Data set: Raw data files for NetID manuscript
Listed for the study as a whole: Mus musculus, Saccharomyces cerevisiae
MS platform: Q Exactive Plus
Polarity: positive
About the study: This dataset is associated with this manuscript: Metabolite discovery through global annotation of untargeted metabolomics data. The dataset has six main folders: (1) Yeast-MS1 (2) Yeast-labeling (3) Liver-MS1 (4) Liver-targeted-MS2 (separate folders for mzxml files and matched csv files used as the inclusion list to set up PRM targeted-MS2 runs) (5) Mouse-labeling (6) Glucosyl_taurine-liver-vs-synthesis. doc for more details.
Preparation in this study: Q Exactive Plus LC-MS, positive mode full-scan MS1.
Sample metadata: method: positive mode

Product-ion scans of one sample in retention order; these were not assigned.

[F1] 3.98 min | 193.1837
m=59.0494 h=118
m=67.0543 h=119
m=69.0699 h=126
m=81.0448 h=104
m=81.0699 h=154
m=83.0603 h=271
m=88.0757 h=83
m=91.0542 h=163
m=93.0699 h=97
m=95.0604 h=162
m=95.0855 h=123
m=98.0964 h=127
m=99.0998 h=271
m=102.9563 h=93
m=105.0699 h=110
m=107.0855 h=111
m=109.0648 h=72
m=109.1012 h=126
m=111.0552 h=74
m=115.0543 h=162
m=115.9641 h=999
m=116.9719 h=228
m=119.0856 h=172
m=122.0713 h=132
m=123.0804 h=95
m=133.1012 h=124
m=133.9746 h=735
m=134.0812 h=167
m=135.0804 h=85
m=139.9879 h=92
m=148.0869 h=135
m=148.9617 h=101
m=156.9906 h=296
m=157.1415 h=77
m=175.1521 h=161
m=178.0778 h=80

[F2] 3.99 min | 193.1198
m=59.0494 h=95
m=69.0699 h=94
m=81.0447 h=82
m=81.0699 h=128
m=83.0603 h=293
m=86.0600 h=74
m=88.0757 h=93
m=91.0542 h=183
m=93.0699 h=94
m=95.0604 h=164
m=95.0855 h=138
m=98.0964 h=122
m=99.0997 h=255
m=102.9562 h=92
m=105.0699 h=122
m=107.0855 h=174
m=109.0649 h=78
m=109.1012 h=107
m=111.0552 h=90
m=115.0542 h=137
m=115.9641 h=999
m=116.9719 h=305
m=119.0855 h=136
m=122.0712 h=132
m=123.0804 h=78
m=133.1011 h=150
m=133.9746 h=759
m=134.0811 h=182
m=135.0804 h=81
m=135.1168 h=71
m=139.9878 h=89
m=147.1168 h=77
m=148.0868 h=124
m=148.9617 h=131
m=156.9906 h=372
m=175.1520 h=118

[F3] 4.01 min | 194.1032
m=55.0545 h=75
m=57.0701 h=101
m=58.0654 h=200
m=67.0543 h=139
m=70.0651 h=113
m=72.0807 h=80
m=81.0447 h=78
m=91.0542 h=999
m=93.0699 h=128
m=95.0603 h=142
m=95.0855 h=408
m=107.0491 h=81
m=107.0854 h=61
m=110.0601 h=140
m=110.0965 h=85
m=112.0756 h=76
m=115.9640 h=118
m=121.0648 h=127
m=122.0712 h=44
m=123.0804 h=78
m=124.0757 h=98
m=133.9746 h=45
m=134.0963 h=110
m=135.0440 h=445
m=136.0757 h=104
m=138.0550 h=80
m=138.0913 h=110
m=148.0756 h=92
m=148.0867 h=72
m=148.1120 h=133
m=149.0597 h=580
m=152.0818 h=81
m=152.1069 h=80
m=166.0862 h=426
m=176.0704 h=90
m=176.1068 h=179

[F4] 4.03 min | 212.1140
m=55.0545 h=219
m=57.0701 h=107
m=58.0654 h=999
m=67.0543 h=139
m=69.0699 h=233
m=70.0652 h=103
m=72.0444 h=121
m=72.0808 h=100
m=81.0699 h=185
m=83.0855 h=195
m=85.0647 h=76
m=86.0600 h=41
m=91.0542 h=390
m=93.0699 h=107
m=95.0855 h=262
m=96.0808 h=82
m=107.0855 h=115
m=108.0808 h=232
m=109.0649 h=85
m=110.0713 h=44
m=110.0965 h=40
m=112.0757 h=64
m=120.0809 h=95
m=121.0647 h=76
m=123.0804 h=117
m=124.0869 h=72
m=130.1227 h=256
m=138.0912 h=72
m=153.0657 h=155
m=158.0713 h=66
m=166.0863 h=68
m=170.1173 h=57
m=179.8894 h=177
m=185.0822 h=101

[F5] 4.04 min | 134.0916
m=72.0808 h=124
m=79.0542 h=131
m=80.0495 h=149
m=81.0699 h=999
m=86.0964 h=480
m=87.0544 h=132
m=87.0738 h=802
m=93.0447 h=135
m=106.0652 h=107
m=107.0604 h=292
m=116.1070 h=120

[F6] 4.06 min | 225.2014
m=55.0181 h=151
m=55.0545 h=203
m=57.0701 h=157
m=59.0679 h=245
m=61.0398 h=233
m=67.0543 h=279
m=69.0699 h=348
m=72.0710 h=393
m=74.0866 h=248
m=79.0542 h=150
m=81.0699 h=338
m=83.0604 h=272
m=83.0855 h=325
m=87.0900 h=353
m=91.0542 h=155
m=93.0699 h=452
m=95.0604 h=142
m=95.0855 h=573
m=100.1120 h=178
m=102.1090 h=418
m=105.0699 h=192
m=107.0856 h=301
m=109.0649 h=160
m=109.1011 h=312
m=119.0855 h=239
m=121.0648 h=146
m=121.1012 h=130
m=122.9841 h=217
m=123.0804 h=162
m=128.1434 h=255
m=135.0804 h=999
m=137.0961 h=430
m=152.1069 h=266
m=155.1067 h=151
m=163.0752 h=353
m=180.1018 h=537

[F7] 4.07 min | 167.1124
m=55.0545 h=77
m=67.0543 h=108
m=69.0447 h=191
m=70.0651 h=94
m=79.0542 h=107
m=81.0447 h=252
m=81.0699 h=156
m=90.0734 h=101
m=93.0698 h=151
m=97.0647 h=88
m=98.0964 h=120
m=102.9562 h=180
m=104.9517 h=157
m=107.0855 h=205
m=109.0648 h=142
m=115.9641 h=92
m=116.9718 h=132
m=121.0648 h=98
m=121.0760 h=117
m=121.1011 h=150
m=121.9544 h=100
m=122.0317 h=77
m=122.0712 h=184
m=122.0964 h=167
m=124.0869 h=167
m=125.0710 h=93
m=125.0902 h=282
m=126.1277 h=201
m=138.1151 h=122
m=139.0952 h=356
m=139.0975 h=123
m=139.1229 h=402
m=148.9616 h=84
m=149.0233 h=205
m=149.0708 h=75
m=167.1095 h=999

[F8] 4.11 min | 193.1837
m=67.0543 h=118
m=69.0699 h=108
m=79.0542 h=79
m=81.0447 h=92
m=81.0699 h=128
m=83.0603 h=238
m=86.0600 h=58
m=88.0756 h=82
m=91.0542 h=203
m=93.0699 h=96
m=95.0604 h=154
m=95.0855 h=170
m=102.9562 h=91
m=105.0699 h=143
m=107.0855 h=160
m=109.0649 h=68
m=109.1012 h=117
m=111.0552 h=82
m=115.0542 h=114
m=115.9641 h=999
m=116.9719 h=286
m=119.0855 h=151
m=122.0713 h=102
m=131.0976 h=76
m=133.1011 h=99
m=133.9746 h=888
m=134.0812 h=140
m=135.1167 h=69
m=147.1166 h=70
m=148.0868 h=101
m=148.9617 h=110
m=150.0662 h=61
m=156.9906 h=285
m=175.1481 h=60
m=176.0705 h=70
m=178.0776 h=58

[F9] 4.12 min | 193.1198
m=67.0543 h=105
m=69.0699 h=86
m=79.0542 h=65
m=81.0698 h=113
m=83.0603 h=281
m=88.0757 h=95
m=91.0542 h=190
m=93.0699 h=103
m=95.0603 h=96
m=95.0855 h=133
m=102.9562 h=120
m=105.0698 h=140
m=107.0855 h=131
m=109.0648 h=86
m=109.1012 h=83
m=111.0552 h=62
m=115.0542 h=123
m=115.9641 h=999
m=116.9719 h=305
m=119.0855 h=197
m=122.0712 h=120
m=123.0804 h=80
m=131.0977 h=73
m=133.1011 h=127
m=133.9746 h=772
m=134.0811 h=98
m=135.0804 h=55
m=139.9878 h=60
m=147.0804 h=52
m=147.1167 h=86
m=148.0868 h=70
m=148.9617 h=136
m=151.1117 h=54
m=156.9906 h=363
m=175.0694 h=54
m=176.0704 h=54

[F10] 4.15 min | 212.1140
m=55.0545 h=172
m=57.0337 h=80
m=57.0701 h=120
m=58.0653 h=999
m=61.0019 h=102
m=67.0543 h=192
m=69.0699 h=201
m=70.0651 h=91
m=71.0491 h=72
m=72.0443 h=127
m=72.0807 h=115
m=81.0698 h=175
m=83.0855 h=133
m=89.9999 h=137
m=91.0542 h=445
m=93.0698 h=133
m=95.0855 h=239
m=97.1011 h=68
m=98.0599 h=70
m=104.0348 h=184
m=108.0807 h=608
m=110.0712 h=85
m=110.0963 h=100
m=113.0597 h=71
m=120.0807 h=237
m=121.0647 h=94
m=123.0803 h=132
m=130.1227 h=168
m=139.0753 h=80
m=146.0963 h=96
m=151.0437 h=82
m=153.0657 h=116
m=166.0861 h=75
m=179.8895 h=247
m=185.0820 h=124
m=212.1178 h=86

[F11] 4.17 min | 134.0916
m=72.0807 h=140
m=79.0542 h=205
m=80.0495 h=136
m=81.0699 h=999
m=86.0964 h=383
m=87.0738 h=788
m=93.0446 h=85
m=106.0651 h=99
m=106.0732 h=63
m=107.0603 h=184
m=116.1069 h=127

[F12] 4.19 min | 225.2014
m=55.0545 h=219
m=57.0701 h=280
m=59.0678 h=449
m=67.0543 h=460
m=69.0335 h=238
m=69.0699 h=399
m=72.0710 h=948
m=74.0866 h=561
m=76.1023 h=273
m=79.0542 h=300
m=81.0698 h=647
m=83.0855 h=335
m=84.0443 h=188
m=87.0900 h=807
m=91.0542 h=295
m=93.0699 h=449
m=95.0855 h=901
m=97.0648 h=206
m=100.1120 h=206
m=102.1090 h=999
m=105.0335 h=183
m=105.0699 h=219
m=107.0855 h=435
m=109.0647 h=285
m=109.1012 h=529
m=119.0855 h=346
m=121.1011 h=245
m=122.9841 h=222
m=123.0804 h=439
m=133.1012 h=203
m=135.0803 h=648
m=137.0961 h=342
m=152.1069 h=287
m=163.0752 h=317
m=169.1011 h=202
m=180.1017 h=369

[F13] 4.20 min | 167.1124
m=69.0447 h=19
m=79.0542 h=30
m=81.0447 h=34
m=81.0698 h=31
m=90.0734 h=21
m=93.0699 h=38
m=97.0648 h=17
m=102.9562 h=18
m=104.9517 h=19
m=105.0698 h=17
m=107.0855 h=57
m=109.0648 h=31
m=121.0648 h=23
m=121.1011 h=26
m=122.0712 h=19
m=122.0964 h=18
m=124.0868 h=20
m=125.0902 h=35
m=126.1277 h=21
m=138.0919 h=208
m=139.0952 h=401
m=139.1229 h=46
m=149.0233 h=28
m=150.0829 h=23
m=167.1095 h=999

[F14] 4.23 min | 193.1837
m=55.0545 h=86
m=56.0498 h=77
m=58.0654 h=73
m=59.0494 h=375
m=60.0527 h=143
m=61.0019 h=86
m=67.0543 h=110
m=69.0699 h=143
m=72.0443 h=76
m=81.0699 h=159
m=82.0732 h=81
m=83.0603 h=91
m=91.0542 h=115
m=93.0699 h=73
m=95.0855 h=123
m=98.0964 h=550
m=99.0997 h=999
m=105.0279 h=119
m=105.0699 h=123
m=107.0855 h=120
m=109.0648 h=70
m=109.1012 h=73
m=115.0947 h=80
m=115.9640 h=278
m=116.1069 h=103
m=116.9718 h=91
m=117.1103 h=207
m=119.0855 h=150
m=123.0804 h=86
m=124.0868 h=68
m=133.1011 h=92
m=133.9746 h=201
m=147.1167 h=67
m=156.9906 h=100
m=157.1416 h=348
m=175.1520 h=580

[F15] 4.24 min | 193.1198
m=55.0545 h=74
m=56.0497 h=76
m=58.0653 h=88
m=59.0494 h=312
m=60.0527 h=152
m=67.0543 h=107
m=69.0699 h=136
m=70.0651 h=79
m=72.0443 h=118
m=79.0542 h=82
m=81.0698 h=160
m=82.0732 h=92
m=83.0603 h=100
m=87.0440 h=81
m=91.0542 h=95
m=95.0855 h=110
m=98.0964 h=531
m=99.0997 h=999
m=105.0279 h=203
m=105.0698 h=114
m=107.0855 h=109
m=115.0947 h=86
m=115.9640 h=299
m=116.1069 h=120
m=116.9719 h=82
m=117.1103 h=200
m=119.0855 h=142
m=123.0803 h=76
m=124.0869 h=93
m=133.1011 h=93
m=133.9745 h=238
m=148.1120 h=80
m=156.9906 h=102
m=157.1415 h=364
m=175.1520 h=591
m=176.1068 h=81

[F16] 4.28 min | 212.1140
m=55.0545 h=154
m=57.0338 h=81
m=57.0701 h=111
m=58.0654 h=999
m=59.0598 h=83
m=61.0018 h=81
m=67.0543 h=171
m=69.0699 h=214
m=72.0444 h=166
m=72.0807 h=143
m=77.0701 h=547
m=81.0699 h=194
m=83.0855 h=198
m=90.0000 h=159
m=91.0542 h=463
m=93.0698 h=136
m=95.0855 h=215
m=96.0807 h=90
m=103.0316 h=86
m=104.0349 h=337
m=107.0855 h=83
m=108.0105 h=127
m=108.0807 h=416
m=110.0713 h=92
m=112.0756 h=85
m=114.0913 h=115
m=120.0807 h=138
m=121.0648 h=97
m=123.0804 h=145
m=130.1226 h=238
m=139.0953 h=228
m=151.0437 h=410
m=154.0862 h=87
m=165.0938 h=188
m=166.0862 h=90
m=167.1094 h=108

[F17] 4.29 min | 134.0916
m=53.0389 h=79
m=56.0497 h=41
m=65.0387 h=89
m=72.0807 h=161
m=74.0600 h=77
m=79.0542 h=299
m=80.0494 h=206
m=81.0698 h=999
m=86.0964 h=962
m=87.0738 h=900
m=87.0818 h=123
m=88.0756 h=44
m=93.0447 h=196
m=95.0491 h=124
m=98.0964 h=41
m=106.0651 h=190
m=107.0603 h=336
m=116.1069 h=227

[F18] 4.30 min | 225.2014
m=55.0181 h=135
m=55.0545 h=145
m=61.0398 h=119
m=67.0543 h=196
m=69.0699 h=280
m=74.0785 h=999
m=81.0699 h=262
m=82.0525 h=125
m=83.0603 h=142
m=83.0855 h=176
m=84.0443 h=126
m=86.0600 h=102
m=91.0542 h=380
m=92.0575 h=228
m=93.0699 h=385
m=95.0855 h=382
m=96.9952 h=151
m=100.1120 h=145
m=105.0335 h=164
m=105.0698 h=122
m=107.0855 h=359
m=109.0648 h=139
m=109.1012 h=287
m=119.0854 h=223
m=121.0648 h=101
m=122.0712 h=125
m=122.9842 h=175
m=123.0804 h=122
m=125.0709 h=164
m=135.0804 h=800
m=137.0961 h=265
m=138.0661 h=101
m=152.1069 h=249
m=155.1066 h=101
m=163.0752 h=233
m=180.1018 h=457

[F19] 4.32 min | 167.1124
m=67.0543 h=22
m=69.0448 h=28
m=70.0651 h=18
m=79.0542 h=25
m=81.0447 h=74
m=81.0699 h=37
m=93.0699 h=33
m=97.0647 h=23
m=98.0964 h=25
m=102.9562 h=32
m=104.9517 h=21
m=107.0855 h=56
m=109.0648 h=32
m=116.9718 h=25
m=121.0649 h=17
m=121.0759 h=22
m=121.1011 h=19
m=122.0712 h=46
m=122.0964 h=32
m=124.0869 h=68
m=125.0709 h=15
m=125.0821 h=28
m=125.0903 h=46
m=126.1276 h=29
m=138.0919 h=194
m=138.1151 h=25
m=139.0952 h=368
m=139.1229 h=93
m=149.0232 h=43
m=149.0264 h=20
m=149.0709 h=18
m=150.0659 h=17
m=150.0829 h=23
m=167.1095 h=999

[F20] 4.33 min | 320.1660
m=58.0654 h=333
m=62.0513 h=40
m=69.0699 h=43
m=91.0542 h=999
m=154.0862 h=47
m=228.2320 h=104

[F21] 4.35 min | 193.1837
m=55.0545 h=86
m=59.0493 h=81
m=67.0543 h=100
m=69.0699 h=160
m=79.0542 h=92
m=81.0699 h=172
m=83.0603 h=325
m=86.0599 h=83
m=88.0756 h=106
m=91.0542 h=162
m=93.0699 h=95
m=95.0603 h=185
m=95.0855 h=141
m=98.0964 h=98
m=99.0997 h=166
m=105.0698 h=129
m=107.0855 h=144
m=109.0648 h=111
m=109.1012 h=85
m=111.0553 h=117
m=115.0542 h=157
m=115.9640 h=999
m=116.0705 h=82
m=116.9718 h=270
m=119.0855 h=137
m=122.0712 h=135
m=124.0869 h=81
m=133.1012 h=83
m=133.9746 h=691
m=134.0811 h=283
m=134.0965 h=86
m=148.0868 h=130
m=148.9618 h=87
m=150.0660 h=94
m=156.9906 h=345
m=178.0775 h=82

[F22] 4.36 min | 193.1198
m=67.0544 h=111
m=69.0699 h=222
m=72.0807 h=98
m=81.0699 h=166
m=83.0603 h=357
m=86.0599 h=110
m=88.0757 h=134
m=91.0542 h=170
m=93.0699 h=124
m=95.0603 h=197
m=95.0855 h=195
m=96.9951 h=95
m=97.0648 h=95
m=99.0998 h=125
m=102.9562 h=97
m=105.0699 h=189
m=107.0854 h=177
m=109.1012 h=112
m=111.0552 h=103
m=115.0542 h=165
m=115.9641 h=999
m=116.9719 h=369
m=119.0855 h=199
m=122.0713 h=179
m=123.0804 h=95
m=124.0869 h=116
m=131.0977 h=98
m=133.1011 h=113
m=133.9746 h=941
m=134.0811 h=312
m=139.9879 h=121
m=147.1167 h=140
m=148.0868 h=98
m=148.9617 h=126
m=156.9906 h=477
m=165.1134 h=100

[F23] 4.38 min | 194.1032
m=58.0654 h=310
m=67.0543 h=151
m=70.0651 h=128
m=72.0807 h=89
m=74.0600 h=81
m=81.0698 h=81
m=83.0603 h=93
m=91.0542 h=978
m=93.0698 h=212
m=95.0603 h=242
m=95.0855 h=593
m=102.0549 h=125
m=105.0698 h=94
m=107.0490 h=160
m=108.0807 h=122
m=110.0599 h=123
m=112.0756 h=109
m=115.9639 h=82
m=121.0648 h=226
m=122.0711 h=97
m=123.0803 h=147
m=124.0393 h=165
m=134.0963 h=86
m=135.0440 h=999
m=136.0756 h=93
m=138.0549 h=89
m=138.0914 h=138
m=148.0757 h=130
m=148.1120 h=421
m=149.0597 h=536
m=150.0912 h=97
m=152.0817 h=110
m=152.1068 h=107
m=166.0862 h=656
m=176.0704 h=95
m=176.1069 h=318

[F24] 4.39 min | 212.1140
m=55.0545 h=216
m=57.0701 h=115
m=58.0654 h=999
m=61.0019 h=141
m=67.0543 h=206
m=69.0699 h=222
m=70.0651 h=98
m=72.0443 h=123
m=72.0807 h=161
m=79.0541 h=105
m=81.0698 h=225
m=82.0480 h=144
m=83.0855 h=206
m=91.0542 h=772
m=93.0698 h=125
m=95.0855 h=329
m=104.0349 h=398
m=108.0105 h=147
m=108.0807 h=487
m=110.0712 h=148
m=120.0808 h=157
m=121.0647 h=112
m=123.0803 h=151
m=124.0756 h=99
m=124.1120 h=91
m=130.1226 h=320
m=139.0951 h=128
m=151.0437 h=399
m=153.0657 h=92
m=165.0938 h=130
m=166.0863 h=128
m=167.0701 h=119
m=167.1095 h=107
m=179.0624 h=116
m=185.0820 h=126
m=212.1179 h=97

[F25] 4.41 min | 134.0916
m=56.0497 h=72
m=72.0807 h=98
m=73.0752 h=449
m=74.0600 h=78
m=74.0785 h=181
m=79.0542 h=177
m=80.0494 h=182
m=81.0698 h=999
m=86.0964 h=799
m=87.0737 h=855
m=87.0819 h=177
m=93.0447 h=206
m=106.0651 h=161
m=107.0603 h=366
m=116.1069 h=190

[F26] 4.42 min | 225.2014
m=55.0181 h=202
m=55.0545 h=299
m=61.0398 h=182
m=67.0543 h=361
m=69.0335 h=218
m=69.0699 h=175
m=71.0491 h=151
m=74.0785 h=955
m=79.0542 h=144
m=81.0698 h=327
m=83.0854 h=310
m=84.0443 h=252
m=91.0541 h=375
m=93.0698 h=383
m=95.0491 h=197
m=95.0855 h=637
m=96.9951 h=221
m=100.1119 h=216
m=105.0334 h=180
m=105.0698 h=174
m=107.0855 h=373
m=109.0647 h=171
m=109.1012 h=389
m=119.0854 h=276
m=121.0647 h=219
m=122.0711 h=143
m=122.9841 h=306
m=125.0709 h=227
m=135.0803 h=999
m=137.0960 h=344
m=143.1178 h=168
m=152.1068 h=309
m=155.1064 h=180
m=162.0912 h=145
m=163.0751 h=354
m=180.1017 h=704

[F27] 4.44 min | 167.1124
m=67.0543 h=20
m=69.0447 h=27
m=79.0542 h=20
m=81.0447 h=76
m=81.0699 h=29
m=93.0699 h=31
m=97.0648 h=21
m=98.0964 h=17
m=102.9561 h=22
m=104.9517 h=17
m=107.0855 h=39
m=109.0648 h=28
m=116.9718 h=22
m=121.0648 h=16
m=121.0760 h=17
m=122.0712 h=47
m=122.0964 h=29
m=124.0869 h=59
m=125.0820 h=18
m=125.0902 h=29
m=126.1276 h=37
m=138.0919 h=184
m=138.1150 h=25
m=139.0952 h=385
m=139.1229 h=70
m=149.0232 h=35
m=149.0264 h=18
m=150.0659 h=16
m=150.0829 h=27
m=167.1094 h=999

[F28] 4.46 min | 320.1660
m=58.0654 h=300
m=59.0597 h=45
m=59.0679 h=209
m=61.0835 h=103
m=62.0512 h=999
m=69.0699 h=42
m=72.0710 h=202
m=74.0785 h=49
m=74.0866 h=152
m=76.1023 h=41
m=87.0900 h=202
m=89.1056 h=92
m=91.0542 h=887
m=102.1090 h=186
m=104.1246 h=45
m=117.1279 h=54
m=154.0861 h=44
m=228.2318 h=91
m=271.3407 h=155

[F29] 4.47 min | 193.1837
m=67.0543 h=102
m=69.0699 h=134
m=72.0807 h=84
m=79.0542 h=97
m=81.0447 h=102
m=83.0603 h=363
m=86.0599 h=118
m=88.0756 h=102
m=91.0542 h=170
m=93.0698 h=96
m=95.0603 h=159
m=95.0854 h=124
m=96.9951 h=104
m=97.0648 h=92
m=102.9562 h=115
m=105.0699 h=115
m=107.0603 h=73
m=107.0855 h=135
m=111.0553 h=73
m=115.0541 h=126
m=115.9640 h=999
m=116.0705 h=79
m=116.9718 h=324
m=119.0855 h=173
m=122.0712 h=113
m=123.0804 h=71
m=124.0869 h=100
m=133.1011 h=107
m=133.9745 h=784
m=134.0811 h=251
m=135.0804 h=71
m=139.9879 h=85
m=148.0868 h=130
m=148.9616 h=121
m=150.0661 h=84
m=156.9905 h=411

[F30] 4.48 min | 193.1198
m=69.0699 h=143
m=72.0808 h=85
m=81.0447 h=85
m=81.0698 h=79
m=83.0603 h=317
m=86.0599 h=118
m=88.0756 h=92
m=91.0542 h=176
m=93.0699 h=116
m=95.0603 h=176
m=95.0855 h=94
m=96.9951 h=85
m=97.0647 h=91
m=102.9562 h=94
m=105.0698 h=161
m=107.0855 h=165
m=109.1011 h=112
m=111.0552 h=79
m=115.0542 h=134
m=115.9640 h=999
m=116.0706 h=78
m=116.9719 h=321
m=119.0855 h=143
m=122.0712 h=173
m=124.0868 h=80
m=133.1011 h=142
m=133.9746 h=902
m=134.0811 h=382
m=147.1167 h=101
m=148.0868 h=159
m=148.9617 h=128
m=150.0660 h=119
m=150.1277 h=84
m=151.1116 h=91
m=156.9905 h=363
m=178.0775 h=97

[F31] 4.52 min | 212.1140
m=55.0545 h=179
m=57.0701 h=154
m=58.0654 h=999
m=61.0018 h=98
m=67.0543 h=239
m=69.0698 h=102
m=72.0443 h=130
m=72.0807 h=123
m=79.0542 h=108
m=81.0699 h=169
m=83.0854 h=236
m=86.0599 h=96
m=88.0756 h=82
m=91.0542 h=759
m=93.0698 h=120
m=95.0855 h=286
m=100.0756 h=113
m=104.0349 h=301
m=107.0854 h=91
m=108.0807 h=478
m=110.0712 h=97
m=114.0912 h=90
m=120.0807 h=240
m=121.0647 h=89
m=123.0745 h=109
m=123.0805 h=165
m=124.1120 h=114
m=130.1226 h=226
m=139.0752 h=155
m=139.0952 h=192
m=150.0549 h=98
m=151.0437 h=280
m=153.0658 h=82
m=165.0937 h=167
m=167.1095 h=85
m=185.0817 h=91

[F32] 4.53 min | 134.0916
m=72.0807 h=108
m=73.0752 h=930
m=74.0785 h=361
m=79.0542 h=194
m=80.0495 h=185
m=81.0699 h=999
m=86.0964 h=840
m=87.0738 h=819
m=87.0819 h=170
m=93.0447 h=234
m=106.0651 h=104
m=107.0603 h=321
m=116.1070 h=185

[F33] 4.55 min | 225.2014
m=55.0181 h=169
m=55.0545 h=214
m=57.0701 h=233
m=61.0398 h=324
m=67.0543 h=288
m=69.0335 h=172
m=69.0699 h=255
m=81.0699 h=443
m=83.0603 h=279
m=83.0855 h=333
m=84.0444 h=192
m=84.0807 h=101
m=91.0542 h=351
m=93.0699 h=380
m=95.0491 h=187
m=95.0855 h=471
m=96.9951 h=255
m=100.1119 h=209
m=105.0335 h=252
m=105.0698 h=192
m=107.0855 h=357
m=109.0648 h=200
m=109.1011 h=441
m=110.0712 h=102
m=119.0855 h=295
m=121.0647 h=198
m=122.0713 h=97
m=122.9841 h=315
m=125.0709 h=403
m=135.0803 h=999
m=137.0961 h=285
m=152.1069 h=258
m=155.1066 h=183
m=163.0753 h=480
m=165.0771 h=101
m=180.1016 h=790

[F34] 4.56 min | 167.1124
m=67.0543 h=24
m=69.0448 h=39
m=70.0651 h=26
m=79.0542 h=34
m=81.0447 h=101
m=81.0698 h=49
m=91.0541 h=18
m=93.0699 h=39
m=97.0648 h=27
m=98.0964 h=23
m=102.9562 h=32
m=104.9517 h=26
m=105.0698 h=17
m=107.0855 h=67
m=109.0648 h=36
m=115.9641 h=18
m=116.9719 h=29
m=121.0760 h=32
m=121.1011 h=24
m=122.0712 h=82
m=122.0964 h=37
m=124.0869 h=55
m=125.0709 h=23
m=125.0821 h=28
m=125.0902 h=43
m=126.1276 h=35
m=138.0919 h=189
m=138.1151 h=25
m=139.0501 h=19
m=139.0952 h=345
m=139.1229 h=88
m=149.0233 h=54
m=149.0708 h=18
m=150.0660 h=19
m=150.0829 h=34
m=167.1095 h=999

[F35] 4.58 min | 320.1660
m=58.0654 h=334
m=62.0513 h=141
m=91.0542 h=999
m=154.0861 h=53
m=228.2320 h=86

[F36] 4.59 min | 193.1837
m=67.0543 h=104
m=69.0699 h=152
m=72.0807 h=79
m=81.0447 h=84
m=81.0699 h=104
m=83.0603 h=346
m=86.0600 h=127
m=88.0757 h=92
m=91.0542 h=192
m=93.0699 h=106
m=95.0603 h=184
m=95.0855 h=102
m=96.9952 h=149
m=102.9563 h=82
m=105.0698 h=93
m=107.0855 h=99
m=109.1012 h=84
m=112.0630 h=74
m=115.0542 h=154
m=115.9641 h=999
m=116.9719 h=232
m=119.0855 h=119
m=120.0111 h=79
m=122.0713 h=158
m=123.0107 h=128
m=123.0803 h=71
m=124.0869 h=73
m=133.1011 h=86
m=133.9746 h=698
m=134.0811 h=314
m=139.9877 h=111
m=148.0868 h=149
m=150.0661 h=100
m=150.1276 h=73
m=156.9906 h=328
m=178.0776 h=69

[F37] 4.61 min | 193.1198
m=67.0543 h=109
m=69.0699 h=134
m=79.0543 h=93
m=81.0699 h=123
m=83.0603 h=354
m=86.0600 h=133
m=88.0757 h=133
m=91.0542 h=211
m=93.0698 h=74
m=95.0603 h=194
m=95.0855 h=140
m=96.9952 h=217
m=97.0648 h=94
m=102.9562 h=139
m=105.0699 h=116
m=107.0855 h=144
m=109.1012 h=89
m=111.0553 h=91
m=112.0630 h=73
m=115.0543 h=105
m=115.9641 h=999
m=116.9719 h=304
m=119.0856 h=110
m=120.0111 h=103
m=120.0525 h=71
m=122.0713 h=125
m=123.0107 h=161
m=133.1011 h=90
m=133.9746 h=856
m=134.0712 h=74
m=134.0811 h=381
m=134.0963 h=85
m=139.9879 h=88
m=148.0867 h=148
m=148.9617 h=103
m=156.9906 h=409

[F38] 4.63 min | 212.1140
m=55.0545 h=231
m=57.0701 h=127
m=58.0654 h=999
m=59.0597 h=273
m=67.0543 h=193
m=69.0698 h=113
m=70.0651 h=126
m=72.0443 h=119
m=72.0808 h=185
m=77.0701 h=341
m=79.0541 h=89
m=81.0446 h=140
m=81.0698 h=189
m=83.0855 h=163
m=91.0542 h=764
m=93.0698 h=122
m=95.0854 h=305
m=96.0807 h=97
m=99.0916 h=91
m=104.0349 h=189
m=107.0855 h=110
m=108.0807 h=471
m=110.0712 h=115
m=120.0807 h=129
m=120.0839 h=265
m=121.0646 h=91
m=122.0712 h=99
m=123.0746 h=152
m=123.0803 h=151
m=130.1226 h=226
m=138.0943 h=178
m=139.0752 h=125
m=139.0952 h=117
m=150.0548 h=153
m=151.0437 h=136
m=185.0819 h=164

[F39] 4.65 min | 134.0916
m=70.0651 h=84
m=72.0807 h=126
m=73.0751 h=85
m=79.0542 h=168
m=80.0494 h=210
m=81.0699 h=822
m=86.0964 h=999
m=87.0738 h=914
m=87.0819 h=195
m=93.0447 h=217
m=106.0650 h=111
m=107.0604 h=427
m=116.1070 h=188

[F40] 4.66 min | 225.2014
m=55.0181 h=205
m=55.0545 h=168
m=57.0701 h=155
m=59.0597 h=175
m=67.0543 h=251
m=69.0335 h=172
m=69.0699 h=339
m=79.0542 h=158
m=81.0447 h=146
m=81.0699 h=312
m=82.0525 h=202
m=83.0603 h=277
m=83.0855 h=345
m=84.0443 h=194
m=91.0542 h=258
m=93.0699 h=460
m=95.0491 h=154
m=95.0855 h=388
m=96.9951 h=231
m=100.1120 h=203
m=105.0698 h=177
m=107.0855 h=261
m=109.1012 h=314
m=119.0855 h=150
m=121.0647 h=148
m=122.0712 h=152
m=122.9842 h=142
m=124.0869 h=188
m=125.0709 h=264
m=135.0804 h=999
m=137.0961 h=293
m=144.0944 h=317
m=146.0542 h=140
m=152.1067 h=259
m=163.0752 h=460
m=180.1017 h=615
